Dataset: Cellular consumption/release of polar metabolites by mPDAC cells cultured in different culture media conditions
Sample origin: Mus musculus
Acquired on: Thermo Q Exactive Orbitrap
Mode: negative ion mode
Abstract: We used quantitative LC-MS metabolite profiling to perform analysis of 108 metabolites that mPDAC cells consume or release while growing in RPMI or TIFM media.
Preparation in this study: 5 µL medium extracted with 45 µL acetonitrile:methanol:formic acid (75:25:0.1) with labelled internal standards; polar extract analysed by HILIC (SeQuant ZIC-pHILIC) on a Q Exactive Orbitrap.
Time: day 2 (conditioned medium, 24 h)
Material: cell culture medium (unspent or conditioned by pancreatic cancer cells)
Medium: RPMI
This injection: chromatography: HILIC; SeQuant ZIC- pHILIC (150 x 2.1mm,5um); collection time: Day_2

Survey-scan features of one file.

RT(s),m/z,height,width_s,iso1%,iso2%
539,192.056,5.5e5,18,-,-
539,268.903,4.5e5,11,-,-
539,96.978,2.8e5,5,-,-
540,286.914,3.7e6,16,-,-
540,209.936,2.6e6,17,10,36
540,364.892,3.2e5,17,22,46
541,208.936,2.7e7,16,-,-
541,210.933,1.1e7,16,0,6
541,130.958,2.0e6,14,-,-
541,288.911,1.5e6,16,-,-
541,134.896,1.3e6,25,-,-
541,132.955,6.8e5,16,-,-
541,136.893,4.4e5,23,-,-
541,289.911,2.8e5,13,18,-
542,98.968,4.2e7,7,-,-
542,287.914,6.3e5,17,-,-
545,312.911,1.3e6,11,27,41
545,96.961,6.4e5,8,-,-
545,96.980,5.4e5,5,-,-
545,98.964,3.5e5,7,-,-
546,128.036,2.0e6,15,5,-
546,133.053,6.9e5,14,-,-
546,96.966,5.5e5,14,-,-
546,329.925,5.2e5,10,-,-
546,130.890,4.5e5,10,-,-
546,96.962,4.0e5,17,-,-
546,252.943,3.6e5,10,-,-
546,311.914,3.0e5,12,-,-
546,280.106,2.5e5,10,-,-
547,330.922,1.9e6,10,26,41
547,92.929,8.4e5,11,-,-
547,94.926,5.1e5,13,-,-
547,72.944,3.7e5,11,-,-
547,128.893,3.5e5,11,14,-
547,198.956,3.3e5,13,-,-
548,96.970,1.6e8,15,1,36
548,132.869,3.6e5,29,-,-
550,100.972,3.6e5,13,-,-
551,96.968,1.2e6,13,-,-
551,99.971,4.9e5,17,-,-
552,98.964,3.9e5,16,-,-
552,98.971,3.5e5,9,-,-
552,150.032,2.7e5,14,-,-
553,319.009,1.3e6,7,12,41
553,318.013,3.3e5,8,-,-
553,215.021,3.3e5,22,-,-
554,221.055,4.8e6,27,-,-
554,223.052,1.6e6,27,-,-
554,197.809,7.2e5,24,-,-
554,283.032,6.9e5,12,8,-
554,210.101,3.9e5,7,-,-
554,199.807,3.3e5,12,-,-
554,220.051,2.6e5,31,-,-
555,215.034,7.6e7,31,7,34
555,293.012,3.8e5,32,-,-
555,395.099,3.3e5,18,-,-
557,195.812,5.1e5,24,-,-
558,215.043,4.3e5,21,-,-
559,119.036,1.0e6,6,-,-
560,118.052,3.7e6,6,4,-
560,76.971,3.1e5,14,-,-
561,122.065,4.2e5,13,-,-
563,94.981,1.4e7,6,-,-
563,84.010,2.8e6,9,2,-
565,154.063,3.4e6,13,5,-
565,298.117,2.7e5,12,16,-
566,160.084,9.7e5,14,-,-
567,71.014,8.5e5,11,-,-
567,334.128,3.3e5,15,19,-
570,130.052,3.5e6,5,5,-
570,92.035,3.4e5,21,-,-
570,299.159,3.1e5,12,-,-
573,94.981,1.6e7,14,-,-
573,96.971,1.1e7,17,-,-
573,307.117,3.8e5,13,15,-
574,130.052,4.3e6,8,4,-
574,95.981,6.5e5,33,-,-
576,91.051,7.5e5,11,-,-
576,88.041,4.3e5,12,-,-
577,310.117,8.3e5,12,-,-
578,71.014,1.6e6,11,3,-
580,92.035,4.4e5,7,-,-
581,89.025,6.4e6,25,0,1
581,145.063,2.0e6,4,-,-
581,149.047,6.2e5,28,8,-
581,205.054,3.7e5,37,-,-
581,141.018,2.4e5,26,-,-
583,179.058,1.3e7,26,6,1
583,113.025,4.2e6,25,5,-
583,119.036,3.3e6,25,4,-
583,143.036,2.0e6,25,7,1
583,359.122,1.9e6,15,16,4
583,185.078,8.0e5,25,-,-
584,161.047,3.6e6,26,6,1
584,101.025,3.5e6,25,3,1
584,71.014,1.8e6,11,-,-
584,131.036,8.5e5,25,7,-
584,547.172,7.6e5,14,19,5
584,85.030,3.7e5,25,-,-
584,118.042,2.9e5,32,-,-
